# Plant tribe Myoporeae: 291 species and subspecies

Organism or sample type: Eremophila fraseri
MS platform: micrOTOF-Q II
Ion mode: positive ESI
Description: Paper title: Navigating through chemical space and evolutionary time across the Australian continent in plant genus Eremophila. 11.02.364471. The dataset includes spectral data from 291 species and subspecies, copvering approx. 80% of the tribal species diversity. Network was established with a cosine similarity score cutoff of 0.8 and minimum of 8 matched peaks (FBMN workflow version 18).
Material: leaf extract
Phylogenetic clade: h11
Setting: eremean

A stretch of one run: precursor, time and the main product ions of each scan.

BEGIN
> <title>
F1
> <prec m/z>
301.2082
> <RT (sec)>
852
[83.086, 64]
[95.086, 41]
[159.082, 77]
[171.079, 97]
[171.124, 44]
[172.090, 55]
[175.116, 40]
[185.100, 78]
[187.114, 55]
[199.108, 92]
[200.123, 44]
[201.126, 91]
[213.128, 999]
[214.130, 198]
[215.137, 51]
[227.143, 119]
[228.145, 46]
[241.153, 81]
[283.205, 64]
END

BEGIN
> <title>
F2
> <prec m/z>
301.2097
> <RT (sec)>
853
[69.071, 71]
[95.084, 44]
[107.088, 70]
[159.078, 134]
[171.079, 83]
[173.100, 69]
[185.096, 137]
[198.102, 53]
[199.109, 120]
[201.122, 96]
[213.126, 999]
[214.129, 229]
[227.139, 116]
[283.204, 95]
END

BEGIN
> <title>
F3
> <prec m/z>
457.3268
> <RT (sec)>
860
[107.085, 140]
[109.102, 104]
[121.102, 195]
[133.103, 176]
[137.131, 117]
[149.134, 170]
[153.091, 336]
[163.149, 281]
[167.107, 256]
[173.130, 98]
[175.149, 221]
[177.165, 166]
[187.147, 999]
[188.151, 259]
[189.165, 614]
[190.165, 102]
[191.178, 146]
[201.163, 480]
[203.178, 194]
[205.163, 99]
[209.153, 170]
[215.178, 116]
[219.171, 127]
[221.155, 109]
[223.166, 219]
[233.152, 104]
[235.162, 264]
[237.183, 127]
[247.166, 146]
[261.185, 99]
[375.299, 102]
[393.312, 527]
[394.324, 143]
[411.325, 717]
[412.326, 226]
[439.321, 119]
END

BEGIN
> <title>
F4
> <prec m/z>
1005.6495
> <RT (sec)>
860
[411.345, 72]
[439.301, 52]
[457.328, 999]
[458.331, 250]
[459.330, 62]
[485.325, 657]
[486.326, 225]
[487.313, 76]
[503.337, 404]
[504.337, 126]
[505.345, 41]
[651.481, 46]
END

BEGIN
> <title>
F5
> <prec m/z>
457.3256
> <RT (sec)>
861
[95.085, 149]
[107.086, 172]
[119.085, 145]
[121.101, 179]
[133.099, 174]
[137.134, 142]
[149.130, 154]
[153.091, 231]
[161.131, 131]
[163.146, 369]
[167.106, 291]
[173.132, 114]
[175.148, 168]
[177.165, 157]
[181.121, 130]
[187.149, 999]
[188.155, 140]
[189.165, 585]
[201.163, 375]
[202.166, 108]
[203.177, 220]
[205.158, 122]
[205.179, 140]
[209.152, 121]
[215.178, 115]
[219.173, 140]
[223.168, 173]
[235.168, 222]
[247.167, 160]
[315.231, 138]
[393.313, 544]
[394.319, 152]
[411.325, 951]
[412.323, 234]
[413.333, 111]
[439.316, 113]
END

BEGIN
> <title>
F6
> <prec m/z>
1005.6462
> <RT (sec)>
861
[203.177, 55]
[394.351, 45]
[411.327, 60]
[439.319, 99]
[457.329, 999]
[458.332, 461]
[459.345, 56]
[467.302, 103]
[485.323, 949]
[486.332, 416]
[487.331, 74]
[503.339, 371]
[504.333, 181]
[504.450, 50]
[505.311, 64]
[637.230, 49]
END

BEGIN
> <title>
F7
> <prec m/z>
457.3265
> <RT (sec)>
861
[95.083, 149]
[107.086, 163]
[109.102, 126]
[119.087, 156]
[121.098, 120]
[123.115, 97]
[133.102, 193]
[135.117, 128]
[137.129, 87]
[147.120, 82]
[153.093, 264]
[161.132, 82]
[163.147, 229]
[167.107, 205]
[175.146, 193]
[177.163, 142]
[187.148, 999]
[188.153, 214]
[189.161, 491]
[191.168, 91]
[201.162, 356]
[202.165, 101]
[203.180, 252]
[209.153, 90]
[219.177, 119]
[221.154, 140]
[223.169, 246]
[235.172, 176]
[237.186, 103]
[247.166, 149]
[375.304, 133]
[393.313, 395]
[394.320, 131]
[411.321, 766]
[412.326, 336]
[439.326, 85]
END

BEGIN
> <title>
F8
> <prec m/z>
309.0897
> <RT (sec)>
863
[83.046, 78]
[107.084, 59]
[111.045, 45]
[121.105, 61]
[135.043, 146]
[145.031, 80]
[163.038, 999]
[163.105, 42]
[164.042, 105]
[165.050, 53]
END

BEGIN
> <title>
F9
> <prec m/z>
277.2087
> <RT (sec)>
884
[67.053, 152]
[69.072, 241]
[77.038, 103]
[79.055, 573]
[81.068, 306]
[83.087, 111]
[91.053, 156]
[93.069, 999]
[94.074, 58]
[95.085, 299]
[97.099, 81]
[105.068, 231]
[107.086, 401]
[108.084, 73]
[109.101, 101]
[119.081, 92]
[121.101, 388]
[125.094, 62]
[132.090, 94]
[133.101, 55]
[135.115, 431]
[147.116, 48]
[149.130, 132]
[189.202, 49]
END

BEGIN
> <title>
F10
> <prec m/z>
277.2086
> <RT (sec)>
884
[67.055, 294]
[69.071, 197]
[77.038, 211]
[79.054, 617]
[80.055, 40]
[81.070, 338]
[83.086, 101]
[91.053, 300]
[93.070, 999]
[94.075, 122]
[95.086, 285]
[97.066, 50]
[97.102, 74]
[105.070, 188]
[107.085, 448]
[108.098, 75]
[109.065, 50]
[109.102, 135]
[113.055, 51]
[119.084, 105]
[121.100, 464]
[122.104, 63]
[123.117, 56]
[133.101, 86]
[135.115, 281]
[149.132, 86]
[161.127, 61]
[171.127, 46]
[235.170, 40]
END

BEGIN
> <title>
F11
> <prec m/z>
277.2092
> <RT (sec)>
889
[67.053, 228]
[69.069, 212]
[77.038, 153]
[79.054, 599]
[81.071, 211]
[83.084, 61]
[91.054, 185]
[93.069, 999]
[94.072, 95]
[95.086, 269]
[105.069, 124]
[107.084, 496]
[109.100, 217]
[119.082, 125]
[121.099, 369]
[122.103, 77]
[131.084, 66]
[133.103, 111]
[135.120, 300]
[147.122, 45]
[149.129, 174]
[163.155, 60]
[177.055, 48]
END

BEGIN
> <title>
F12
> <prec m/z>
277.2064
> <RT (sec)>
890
[67.055, 203]
[69.070, 199]
[77.038, 151]
[79.053, 672]
[81.069, 306]
[82.075, 41]
[83.084, 45]
[91.053, 273]
[93.069, 999]
[94.074, 67]
[95.087, 144]
[97.103, 70]
[105.068, 145]
[107.085, 405]
[108.092, 43]
[109.064, 43]
[109.103, 62]
[119.085, 114]
[121.102, 235]
[133.098, 177]
[135.115, 298]
[136.119, 41]
[149.130, 69]
END
